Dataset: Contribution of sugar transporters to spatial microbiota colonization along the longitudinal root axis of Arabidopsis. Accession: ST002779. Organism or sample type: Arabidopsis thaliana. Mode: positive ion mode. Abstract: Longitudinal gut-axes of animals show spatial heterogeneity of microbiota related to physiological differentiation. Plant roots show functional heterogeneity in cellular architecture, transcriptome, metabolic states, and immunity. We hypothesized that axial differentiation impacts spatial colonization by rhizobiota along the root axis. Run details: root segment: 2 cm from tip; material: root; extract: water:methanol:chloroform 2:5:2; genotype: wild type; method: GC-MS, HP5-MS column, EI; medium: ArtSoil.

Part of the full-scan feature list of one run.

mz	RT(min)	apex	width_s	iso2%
179.061	8.19	7.7e4	1	4
135.069	8.19	5.1e4	1	4
77.033	8.19	4.7e4	1	-
105.038	8.19	4.1e4	1	-
110.026	8.20	2.5e4	1	-
175.157	8.29	1.0e5	1	1
116.058	8.32	1.9e4	2	-
117.042	8.33	2.4e4	1	-
201.140	8.33	2.2e4	1	5
84.085	8.39	3.7e4	1	-
174.121	8.44	5.8e4	1	8
71.089	8.51	2.0e4	1	-
205.117	8.53	4.1e5	1	-
218.126	8.53	1.6e5	1	9
103.062	8.53	9.8e4	1	-
204.109	8.53	7.5e4	1	-
129.079	8.53	5.2e4	1	-
175.070	8.53	1.5e4	1	-
299.092	8.53	8.3e6	1	-
73.051	8.53	3.5e6	1	-
300.089	8.53	3.5e6	1	-
314.112	8.53	2.4e6	1	14
301.087	8.53	2.0e6	1	4
147.074	8.53	1.3e6	1	-
283.056	8.53	9.2e5	1	14
207.044	8.53	5.8e5	1	-
225.064	8.53	5.2e5	1	-
191.012	8.53	4.6e5	1	-
133.021	8.53	4.3e5	1	-
193.001	8.53	3.9e5	1	-
211.013	8.53	3.8e5	1	8
133.052	8.53	3.0e5	1	-
117.042	8.53	2.9e5	1	14
151.042	8.53	2.3e5	1	-
75.038	8.53	2.2e5	1	-
131.042	8.53	2.0e5	1	-
149.061	8.53	2.0e5	1	-
135.004	8.53	1.7e5	1	-
227.050	8.53	1.3e5	1	-
115.009	8.53	1.2e5	1	-
208.044	8.53	1.2e5	1	-
189.032	8.53	1.1e5	1	-
191.098	8.53	1.1e5	1	-
209.037	8.53	1.1e5	1	-
298.079	8.53	9.3e4	1	-
180.966	8.53	9.0e4	1	-
192.012	8.53	8.9e4	1	-
269.039	8.53	8.9e4	1	11
221.096	8.53	8.3e4	1	-
267.023	8.53	7.4e4	1	-
195.007	8.53	7.4e4	1	-
194.000	8.53	7.2e4	1	-
203.102	8.53	7.1e4	1	-
89.046	8.53	6.3e4	1	-
77.025	8.53	6.2e4	35	-
134.036	8.53	6.2e4	1	-
119.004	8.53	6.2e4	1	-
136.984	8.53	5.5e4	1	-
120.992	8.53	4.6e4	1	-
102.973	8.53	4.6e4	1	-
255.020	8.53	4.5e4	1	13
253.006	8.53	4.3e4	1	-
177.004	8.53	3.7e4	1	-
61.015	8.53	3.7e4	2	-
164.978	8.53	3.6e4	1	-
217.118	8.53	3.6e4	1	-
313.103	8.53	3.5e4	1	-
178.987	8.53	3.5e4	1	-
103.005	8.53	3.3e4	1	-
72.042	8.53	3.3e4	2	-
182.977	8.53	3.0e4	1	9
162.979	8.53	2.7e4	1	-
101.046	8.53	2.6e4	1	-
104.987	8.53	2.5e4	1	-
150.060	8.53	2.4e4	1	-
163.070	8.53	2.3e4	1	-
105.023	8.53	2.2e4	1	-
153.022	8.53	2.0e4	1	-
177.082	8.53	2.0e4	1	-
136.003	8.53	2.0e4	1	-
166.972	8.53	1.9e4	1	-
196.997	8.53	1.9e4	1	-
210.035	8.53	1.8e4	1	-
228.049	8.53	1.8e4	1	-
71.034	8.53	1.7e4	1	-
293.157	8.53	1.6e4	1	16
76.032	8.53	1.6e4	2	-
106.974	8.53	1.6e4	1	-
122.975	8.53	1.6e4	1	-
174.121	8.89	5.7e4	1	8
147.073	8.91	4.6e5	2	-
73.050	8.91	1.3e5	2	-
149.063	8.91	5.8e4	2	-
247.094	8.91	3.6e4	1	-
172.063	8.91	1.5e4	1	-
341.036	8.97	3.0e5	1	20
73.050	8.97	1.6e5	2	-
429.111	8.97	1.5e5	2	27
325.003	8.97	7.5e4	1	22
140.039	9.01	1.2e5	1	-
151.068	9.01	6.8e4	1	-
200.081	9.01	5.5e4	1	5
82.069	9.01	4.8e4	1	-
134.050	9.01	2.9e4	2	-
281.143	9.01	2.5e4	1	6
184.049	9.01	2.4e4	2	4
112.060	9.01	1.6e4	1	-
224.119	9.01	1.6e4	1	-
227.093	9.14	1.9e4	1	-
73.050	9.16	1.3e5	2	-
189.085	9.16	4.6e4	1	9
292.148	9.16	3.7e4	1	-
184.050	9.20	1.7e4	2	5
241.094	9.23	1.6e4	1	11
245.078	9.25	9.2e4	1	9
221.095	9.33	1.7e4	1	-
117.042	9.38	5.4e4	1	5
215.157	9.38	4.5e4	1	6
129.043	9.38	1.8e4	1	-
131.054	9.38	1.5e4	1	-
97.106	9.38	9.8e4	1	-
127.118	9.38	8.4e4	1	-
145.129	9.38	6.3e4	1	-
69.073	9.38	4.8e4	1	-
115.117	9.38	4.8e4	1	-
109.106	9.38	2.3e4	1	-
129.133	9.38	2.1e4	1	-
111.122	9.38	2.0e4	1	-
72.060	9.38	1.8e4	1	-
207.043	9.42	1.8e4	2	16
204.134	9.48	1.7e5	1	8
73.051	9.48	1.3e5	2	-
218.114	9.48	8.7e4	1	8
188.102	9.48	2.7e4	1	-
100.062	9.48	1.9e4	1	-
116.058	9.48	1.7e4	2	-
156.128	9.52	2.2e4	1	4
73.050	9.78	1.1e5	2	-
219.124	9.78	4.6e4	1	-
218.145	9.78	3.9e4	1	-
291.165	9.78	2.2e4	1	-
117.078	9.78	1.8e4	1	-
101.070	9.78	1.6e4	1	-
292.170	9.78	1.6e4	1	-
71.089	9.78	1.5e4	1	-
191.101	9.87	2.7e4	2	9
73.050	9.87	1.1e5	2	-
221.095	9.87	9.5e4	1	13
281.065	9.87	3.5e4	1	17
267.012	9.87	2.3e4	2	20
355.087	9.87	1.9e4	1	27
160.087	10.09	2.3e4	1	5
243.098	10.33	2.3e4	2	10
155.107	10.65	4.1e4	1	4
281.065	10.77	1.3e5	2	16
326.982	10.77	5.9e4	2	21
415.056	10.77	4.4e4	2	26
503.131	10.77	3.5e4	2	39
341.034	10.77	2.5e4	2	24
399.024	10.77	1.7e4	2	28
73.051	10.80	1.2e6	2	-
147.073	10.80	1.0e6	2	-
233.114	10.80	3.1e5	2	9
245.078	10.80	2.1e5	2	10
189.122	10.80	1.9e5	2	-
149.061	10.80	1.6e5	2	-
307.138	10.80	1.4e5	2	13
191.102	10.80	1.3e5	2	-
133.021	10.80	1.1e5	2	-
175.069	10.80	1.0e5	2	-
335.132	10.80	9.9e4	2	14
265.126	10.80	9.4e4	2	13
133.053	10.80	8.8e4	2	-
263.144	10.80	8.4e4	2	-
190.103	10.80	8.3e4	2	-
101.046	10.80	8.0e4	2	-
217.083	10.80	7.1e4	2	10
131.040	10.80	5.2e4	2	-
221.095	10.80	4.8e4	2	13
319.100	10.80	4.2e4	2	14
171.055	10.80	3.3e4	2	-
306.163	10.80	3.2e4	2	-
143.059	10.80	3.1e4	2	11
192.102	10.80	2.4e4	2	-
150.059	10.80	1.9e4	2	-
151.042	10.80	1.9e4	2	-
305.156	10.80	1.9e4	2	-
72.042	10.80	1.7e4	2	-
177.057	10.80	1.6e4	2	-
174.121	10.89	5.8e4	2	8
73.050	10.90	7.7e4	3	-
111.049	10.91	1.5e4	2	-
159.091	10.98	3.4e4	2	5
83.089	10.98	2.6e4	2	-
155.114	10.98	2.6e4	2	3
143.059	10.98	2.4e4	2	-
97.105	10.98	2.1e4	2	-
191.101	11.01	1.5e4	2	9
232.130	11.12	3.0e5	1	8
218.113	11.12	4.7e4	1	10
100.062	11.12	4.7e4	2	-
188.138	11.12	2.8e4	1	-
202.082	11.12	2.3e4	2	-
149.062	11.12	2.7e4	3	-
73.051	11.13	4.1e5	2	-
156.092	11.13	6.0e5	2	4
258.110	11.13	7.1e4	2	9
230.114	11.13	6.1e4	2	-
84.048	11.16	6.1e4	2	-
174.104	11.16	3.2e4	1	6
174.121	11.20	1.0e5	2	8
304.173	11.20	4.0e4	2	15
314.133	11.27	4.4e4	2	15
263.196	11.33	5.4e4	2	6
221.095	11.50	5.6e4	1	-
207.043	11.50	1.9e4	2	-
148.119	11.67	2.4e5	2	1
174.103	11.67	1.1e5	2	4
133.095	11.67	2.5e4	2	-
156.092	11.90	1.9e4	2	-
342.168	11.91	1.8e4	1	15
246.147	12.05	3.4e5	2	9
73.051	12.05	1.7e5	2	-
128.096	12.05	8.5e4	2	-
156.092	12.05	6.5e4	2	-
230.115	12.05	5.2e4	2	9
84.049	12.05	4.8e4	2	5
348.166	12.05	2.7e4	2	15
363.190	12.06	1.5e4	2	16
267.098	12.10	1.8e4	2	-
96.086	12.15	8.3e4	2	-
61.014	12.15	5.0e4	2	-
138.134	12.15	3.7e4	2	-
110.102	12.15	2.2e4	2	-
82.069	12.15	2.1e4	2	-
80.053	12.15	1.5e4	2	-
174.121	12.22	2.3e4	2	9
117.042	12.26	1.6e4	2	9
355.088	12.38	3.9e4	2	23
231.145	12.54	1.9e4	2	11
116.094	12.54	1.9e4	2	-
217.118	12.70	2.4e4	2	10
173.119	12.74	3.2e4	3	7
156.093	12.75	4.0e4	3	-
268.096	12.77	1.7e4	2	9
277.212	12.78	2.0e4	2	7
97.106	12.83	2.1e4	2	-
73.051	12.91	1.5e5	2	-
217.119	12.91	8.6e4	1	9
204.110	12.91	7.8e4	1	8
333.190	12.91	2.8e4	1	14
189.086	12.91	2.4e4	1	-
191.101	12.91	1.5e4	1	10
221.095	12.96	2.9e4	2	14
73.050	13.13	3.1e5	2	-
217.118	13.13	2.9e5	2	9
319.173	13.13	1.1e5	2	14
205.117	13.13	7.0e4	2	-
129.077	13.13	5.7e4	2	-
307.172	13.13	4.4e4	2	14
103.062	13.13	4.3e4	2	-
189.086	13.13	4.3e4	2	-
204.109	13.13	3.8e4	2	-
117.045	13.13	3.4e4	2	-
332.181	13.13	2.7e4	2	-
157.076	13.13	2.1e4	2	13
147.181	13.13	2.0e4	2	-
277.160	13.13	1.9e4	2	14
191.099	13.13	1.8e4	2	8
133.048	13.13	1.8e4	2	-
243.135	13.13	1.6e4	2	15
130.073	13.13	1.6e4	3	-
155.068	13.14	7.2e4	2	-
186.088	13.14	6.8e4	2	-
128.056	13.14	5.5e4	2	-
101.044	13.14	2.5e4	2	-
146.068	13.14	2.4e4	2	-
171.065	13.14	2.3e4	2	-
89.045	13.14	1.6e4	2	-
171.085	13.38	6.0e4	2	8
243.110	13.38	4.9e4	2	-
100.062	13.38	1.5e4	2	-
217.102	13.39	2.2e4	2	-
292.148	13.39	1.7e4	2	15
333.153	13.39	1.6e4	2	17
299.086	13.41	2.4e4	2	14
357.131	13.41	2.3e4	2	15
156.093	13.44	7.9e5	2	4
155.108	13.44	2.0e5	2	-
75.031	13.44	1.9e5	4	-
245.162	13.44	1.5e5	2	8
203.125	13.44	8.6e4	1	-
347.181	13.44	6.0e4	2	14
229.130	13.44	5.1e4	2	-
139.075	13.44	4.6e4	2	-
131.080	13.44	4.1e4	2	-
128.094	13.44	3.6e4	2	-
116.058	13.44	3.2e4	2	-
173.119	13.44	3.1e4	2	-
145.098	13.44	2.5e4	2	-
130.074	13.44	2.4e4	2	-
230.122	13.44	2.3e4	2	-
114.079	13.44	2.2e4	2	-
100.062	13.44	2.0e4	2	-
362.204	13.44	2.0e4	2	19
301.173	13.44	1.9e4	2	-
204.123	13.44	1.9e4	1	-
188.102	13.44	1.8e4	1	-
142.075	13.44	1.6e4	1	-
273.156	13.44	1.6e4	2	-
83.064	13.44	1.6e4	2	-
76.031	13.44	1.6e4	4	-
74.051	13.44	5.9e4	2	-
73.051	13.45	6.2e5	2	-
131.042	13.45	3.0e4	3	-
133.052	13.45	2.4e4	1	-
147.073	13.45	3.9e5	3	-
149.061	13.45	5.9e4	2	-
133.021	13.45	3.2e4	1	-
217.086	13.45	9.9e5	1	-
218.094	13.45	1.9e5	1	-
450.233	13.45	1.3e5	1	21
219.087	13.45	8.6e4	1	-
232.107	13.45	8.1e4	1	11
257.116	13.45	5.3e4	1	10
191.101	13.45	5.0e4	1	8
169.074	13.45	2.0e4	1	-
129.076	13.45	1.7e4	2	-
305.157	13.46	5.8e4	2	16
292.149	13.50	2.0e4	2	15
217.114	13.50	1.5e4	1	11
295.097	13.56	1.0e5	1	10
251.105	13.56	2.4e4	2	12
221.077	13.56	2.0e4	1	7
103.024	13.56	1.7e4	2	-
317.176	13.56	1.8e4	2	12
204.110	13.75	2.9e4	2	8
204.110	13.85	4.2e4	2	9
191.101	13.85	2.4e4	2	10
273.112	13.89	3.3e5	2	9
73.051	13.89	2.1e5	2	-
347.134	13.89	9.0e4	2	18
375.131	13.89	8.1e4	2	16
363.166	13.89	6.1e4	2	15
465.185	13.89	4.4e4	2	21
183.057	13.89	4.3e4	2	-
211.053	13.89	4.2e4	2	-
149.062	13.89	4.1e4	4	-
257.080	13.89	3.7e4	2	16
305.156	13.89	1.9e4	2	16
221.096	13.89	1.8e4	2	13
147.181	13.89	1.7e4	2	-
217.089	13.89	1.5e4	3	-
117.043	13.96	2.3e4	2	-
157.072	14.15	8.3e4	2	-
129.045	14.15	5.0e4	2	-
73.051	14.16	3.1e5	2	-
173.072	14.16	1.7e5	2	5
157.040	14.16	1.1e5	2	-
316.119	14.16	1.0e5	2	10
245.115	14.16	4.9e4	2	-
89.046	14.16	2.0e4	2	11
231.098	14.16	1.6e4	2	-
246.118	14.16	1.5e4	2	-
290.137	14.16	2.5e4	2	12
221.095	14.27	3.1e4	2	12
228.119	14.31	2.8e4	2	6
129.064	14.31	1.9e4	2	-
173.073	14.37	2.1e4	2	9
217.119	14.41	7.0e4	2	9
307.173	14.41	3.0e4	2	14
103.062	14.41	2.3e4	2	-
173.076	14.47	1.9e4	1	-
147.181	14.47	1.6e4	1	-
73.051	14.47	4.5e5	2	-
331.174	14.47	3.9e5	2	15
431.201	14.47	1.4e5	2	20
446.226	14.47	1.2e5	2	20
187.118	14.47	7.6e4	2	-
188.105	14.47	6.5e4	2	-
243.110	14.47	6.1e4	2	43
189.103	14.47	5.5e4	2	-
316.149	14.47	5.2e4	2	-
74.051	14.47	4.6e4	2	-
201.098	14.47	4.3e4	2	-
261.140	14.47	4.2e4	2	13
259.130	14.47	4.1e4	2	-
357.158	14.47	3.9e4	2	36
100.061	14.47	3.0e4	2	-
100.027	14.47	2.9e4	2	-
146.089	14.47	2.8e4	2	-
356.170	14.47	2.3e4	2	-
171.087	14.47	2.2e4	2	-
130.059	14.47	2.2e4	2	-
330.165	14.47	2.1e4	2	-
258.122	14.47	1.8e4	2	-
317.148	14.47	1.7e4	2	-
172.097	14.47	1.5e4	2	-
217.118	14.49	5.6e4	3	-
307.173	14.49	2.2e4	2	16
